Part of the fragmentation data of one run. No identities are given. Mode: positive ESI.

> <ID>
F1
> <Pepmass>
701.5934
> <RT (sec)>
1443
265.2514; 927
273.2573; 745
283.2616; 605
291.2720; 2450
292.2727; 504
309.2799; 601
339.2889; 10000
340.2922; 2188
357.3006; 4197
358.3032; 815
365.3042; 9629
366.3037; 2585
383.3171; 3220
384.3172; 693
629.5455; 8193
630.5558; 4229
631.5483; 743
647.5687; 834
//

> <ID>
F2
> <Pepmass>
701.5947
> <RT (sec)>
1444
265.2520; 703
273.2605; 608
283.2644; 773
291.2696; 1663
309.2776; 857
339.2907; 10000
340.2919; 2391
357.2997; 4053
358.3100; 922
365.3046; 8643
366.3100; 1904
383.3177; 2908
384.3154; 636
401.3228; 569
629.5479; 6738
630.5531; 3379
631.5585; 431
647.5631; 398
//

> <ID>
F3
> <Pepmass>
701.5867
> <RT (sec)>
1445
103.0371; 463
265.2556; 640
273.2573; 662
283.2633; 716
291.2656; 1754
309.2807; 792
339.2895; 10000
340.2940; 2340
357.3009; 4180
358.3008; 1154
365.3040; 8677
366.3096; 2490
383.3157; 3145
384.3178; 1190
629.5491; 6934
630.5508; 3740
631.5500; 465
647.5555; 506
//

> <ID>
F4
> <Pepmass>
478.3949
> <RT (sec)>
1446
101.0704; 609
225.1378; 544
275.1612; 609
404.3574; 1448
405.3519; 598
478.3914; 10000
//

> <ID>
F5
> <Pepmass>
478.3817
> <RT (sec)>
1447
169.1895; 620
404.3550; 1525
405.3486; 746
478.3875; 10000
//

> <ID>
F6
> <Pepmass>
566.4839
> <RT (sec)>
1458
83.0468; 1438
94.0792; 516
99.1238; 645
121.1135; 575
123.0703; 575
127.0749; 10000
128.0767; 674
147.1147; 1061
151.0749; 536
153.0909; 1290
157.0928; 764
159.1285; 585
161.1330; 754
177.1239; 506
203.1475; 754
204.1805; 674
221.1574; 793
311.2880; 565
//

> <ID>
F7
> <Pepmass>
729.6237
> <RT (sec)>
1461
291.2601; 542
292.2706; 560
294.3167; 498
309.2926; 933
339.2836; 551
365.3014; 3057
365.3917; 649
366.3079; 533
367.3198; 10000
368.3194; 2666
369.3262; 676
383.3201; 969
385.3332; 4116
386.3319; 1262
657.5793; 3625
658.5889; 1617
658.6598; 746
675.6012; 1093
//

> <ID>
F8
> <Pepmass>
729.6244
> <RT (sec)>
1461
291.2595; 675
309.2746; 696
365.3044; 2301
366.3186; 909
367.3200; 10000
368.3205; 2625
369.3288; 395
385.3287; 3132
386.3328; 925
509.6895; 504
657.5782; 3552
658.5810; 1361
658.7067; 468
659.5851; 795
675.5972; 764
675.6713; 447
676.5916; 696
693.5928; 410
//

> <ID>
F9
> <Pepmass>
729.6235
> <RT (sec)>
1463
291.2677; 576
293.2770; 455
309.2841; 588
365.3051; 1606
366.3094; 549
367.3201; 10000
368.3258; 2245
369.3245; 184
383.3192; 331
385.3311; 3281
386.3454; 958
387.3335; 184
657.5795; 4104
658.5790; 2417
659.5823; 368
675.5999; 692
676.5918; 477
694.5943; 186
//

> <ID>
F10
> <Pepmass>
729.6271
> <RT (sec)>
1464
291.2628; 777
293.2832; 330
309.2811; 471
365.3031; 1827
366.3125; 450
367.3194; 10000
368.3245; 2426
369.3286; 272
383.3120; 859
385.3331; 3362
386.3300; 994
657.5775; 5332
658.5847; 2834
658.7447; 325
659.5936; 474
675.5941; 901
676.5844; 458
693.5936; 292
//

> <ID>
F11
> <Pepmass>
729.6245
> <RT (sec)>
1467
291.2679; 537
292.2728; 309
293.2863; 298
309.2810; 605
365.3039; 2024
366.3078; 743
367.3196; 10000
368.3252; 2242
369.3322; 324
383.3114; 580
385.3301; 3323
386.3318; 852
657.5773; 7046
657.8104; 235
658.5842; 2632
659.5861; 674
675.5932; 930
676.5927; 449
//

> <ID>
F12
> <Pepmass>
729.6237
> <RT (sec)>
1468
273.2676; 195
291.2680; 680
293.2866; 253
309.2847; 608
365.3061; 2310
366.3125; 531
367.3204; 10000
368.3241; 2045
369.3278; 311
383.3103; 358
385.3323; 2937
386.3363; 630
657.5776; 6631
658.5811; 3267
659.5844; 627
675.5905; 825
676.5971; 388
693.6004; 426
//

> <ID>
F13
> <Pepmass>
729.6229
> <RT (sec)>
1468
291.2657; 414
292.2720; 240
293.2807; 367
309.2808; 817
310.2878; 274
365.3073; 2175
366.3131; 393
367.3211; 10000
368.3250; 1787
383.3134; 701
385.3317; 3147
386.3288; 980
657.5765; 7373
658.5767; 3623
659.5952; 732
675.5801; 828
676.5931; 524
693.5988; 396
//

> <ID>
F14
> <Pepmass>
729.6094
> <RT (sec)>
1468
273.2536; 378
291.2724; 767
293.2822; 347
309.2837; 556
365.3046; 2529
366.3065; 523
367.3203; 10000
368.3239; 2424
369.3205; 437
383.3072; 422
384.3207; 257
385.3318; 3442
386.3344; 1150
657.5801; 8037
658.5815; 3640
659.5864; 667
675.6147; 861
676.5876; 401
//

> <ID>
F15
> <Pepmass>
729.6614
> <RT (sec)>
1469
291.2656; 551
293.2789; 530
309.2808; 629
365.3039; 2089
366.3071; 591
367.3187; 10000
368.3211; 3149
369.3251; 371
383.3164; 905
385.3307; 3413
386.3330; 873
387.3393; 390
657.5834; 6768
658.5804; 2778
659.5927; 781
675.5913; 1115
676.5850; 668
693.5917; 291
//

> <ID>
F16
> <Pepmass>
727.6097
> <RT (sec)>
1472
291.2673; 770
293.2869; 590
309.2817; 893
310.2858; 377
365.3041; 2429
366.3062; 594
367.3205; 10000
368.3237; 1139
383.3129; 1606
384.3369; 410
385.3312; 2971
386.3282; 619
657.5775; 5127
658.5955; 1077
673.5731; 762
674.5853; 504
675.5909; 1335
693.5786; 451
//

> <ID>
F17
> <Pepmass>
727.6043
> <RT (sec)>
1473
291.2679; 1519
293.2922; 656
307.2897; 983
309.2805; 1185
365.3065; 4675
366.3012; 687
367.3208; 10000
368.3217; 2639
381.2971; 1210
383.3114; 3113
385.3329; 5098
386.3398; 737
657.5797; 4014
658.5810; 1562
673.5817; 2306
673.6454; 1014
674.5690; 920
675.5921; 1373
//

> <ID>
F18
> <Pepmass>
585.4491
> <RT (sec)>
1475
216.1868; 498
257.1508; 1298
351.2858; 10000
352.2921; 3440
585.4479; 7617
//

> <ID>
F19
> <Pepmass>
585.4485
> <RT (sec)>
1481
257.1539; 847
258.1678; 418
351.2863; 10000
352.2895; 2292
580.3979; 320
585.4481; 8135
//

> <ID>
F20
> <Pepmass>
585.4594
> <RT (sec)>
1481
133.0843; 402
257.1537; 1542
258.1562; 588
349.2591; 760
350.2771; 452
351.2879; 10000
352.2923; 1830
454.7609; 366
583.4238; 423
//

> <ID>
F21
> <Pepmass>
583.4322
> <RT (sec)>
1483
121.1000; 759
257.1532; 1997
349.2733; 7285
349.3780; 746
350.2712; 1652
351.2887; 10000
352.2811; 972
564.8027; 679
583.4350; 5034
//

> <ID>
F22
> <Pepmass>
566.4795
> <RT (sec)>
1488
83.0494; 923
93.0682; 387
95.0886; 332
105.0683; 421
127.0760; 10000
128.0799; 787
141.0892; 556
147.1130; 1093
153.0905; 909
160.1231; 359
161.1322; 380
163.1077; 346
185.1360; 1119
203.1494; 570
221.1493; 617
293.2729; 651
311.2881; 380
312.2992; 366
//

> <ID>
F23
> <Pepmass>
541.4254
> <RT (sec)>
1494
241.1433; 673
323.2549; 6499
324.2698; 881
351.2753; 409
541.4238; 10000
//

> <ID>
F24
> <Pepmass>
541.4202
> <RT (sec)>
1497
241.1529; 833
261.1364; 400
323.2551; 5537
323.3618; 531
324.2728; 1201
541.4189; 10000
//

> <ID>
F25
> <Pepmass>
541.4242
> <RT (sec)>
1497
241.1572; 812
323.2559; 3396
324.2667; 1536
541.4255; 10000
//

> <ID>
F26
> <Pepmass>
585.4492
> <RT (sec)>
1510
257.1547; 1492
351.2852; 6807
352.2897; 1935
585.4501; 10000
//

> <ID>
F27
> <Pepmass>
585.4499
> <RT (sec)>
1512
257.1516; 1193
341.3452; 282
351.2880; 7510
352.2967; 1716
352.3555; 351
585.4475; 10000
//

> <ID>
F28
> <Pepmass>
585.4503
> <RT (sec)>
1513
257.1513; 1693
351.2885; 7632
352.2901; 1587
585.4484; 10000
//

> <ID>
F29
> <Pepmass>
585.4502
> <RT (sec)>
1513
191.1261; 269
257.1513; 1769
258.1548; 494
351.2874; 7285
352.2940; 1578
353.2974; 264
371.2335; 323
585.4511; 10000
//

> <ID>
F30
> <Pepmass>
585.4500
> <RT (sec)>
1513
257.1503; 1752
258.1615; 584
351.2863; 6982
352.2884; 1941
585.4484; 10000
//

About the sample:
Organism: Myoporum bateae
MS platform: micrOTOF-Q II
Preparation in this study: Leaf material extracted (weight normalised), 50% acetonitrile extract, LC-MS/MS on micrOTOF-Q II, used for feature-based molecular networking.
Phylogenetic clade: ag
Setting: southeastern temperate
Material: leaf extract
Study: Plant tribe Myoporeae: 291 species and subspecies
